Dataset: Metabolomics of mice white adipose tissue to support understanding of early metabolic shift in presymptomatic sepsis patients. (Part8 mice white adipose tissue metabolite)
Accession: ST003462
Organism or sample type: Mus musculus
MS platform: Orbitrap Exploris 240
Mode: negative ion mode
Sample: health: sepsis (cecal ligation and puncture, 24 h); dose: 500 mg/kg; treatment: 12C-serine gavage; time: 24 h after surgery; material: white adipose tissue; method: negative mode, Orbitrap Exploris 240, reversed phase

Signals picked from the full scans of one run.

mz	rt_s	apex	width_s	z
327.910	93	5.2e4	4	-
263.866	93	4.5e4	36	-
191.020	93	4.2e4	3	-
188.913	93	3.4e4	2	-
416.797	93	3.3e4	23	-
319.878	93	2.8e4	4	-
342.871	93	2.7e4	3	-
173.009	94	1.1e5	3	-
99.009	94	9.2e4	3	-
228.994	94	7.8e4	3	-
254.015	94	5.7e4	2	-
287.002	94	4.5e4	3	-
281.905	94	4.5e4	3	-
112.988	94	4.1e4	4	-
129.019	94	4.0e4	3	-
111.009	94	3.8e4	3	-
435.867	94	3.5e4	3	-
166.018	96	7.1e4	3	-
133.014	96	8.6e4	4	-
606.075	96	3.8e4	7	-
246.965	96	3.7e4	43	-
496.790	98	4.7e4	37	-
216.870	99	4.1e4	14	-
153.913	102	1.3e5	41	-
455.787	102	3.4e4	39	1
155.910	103	4.6e4	41	-
500.785	103	3.4e4	18	-
123.878	104	1.1e5	41	-
455.758	104	3.4e4	26	-
159.860	104	3.2e4	42	-
309.856	106	4.0e4	39	-
295.882	106	3.1e4	30	-
656.715	107	8.3e4	36	-
275.919	107	7.5e4	30	-
242.887	107	6.7e4	30	-
463.794	107	6.7e4	30	-
85.947	107	5.9e4	6	-
171.879	107	5.8e4	13	-
119.908	107	3.9e4	5	-
611.718	107	3.1e4	39	-
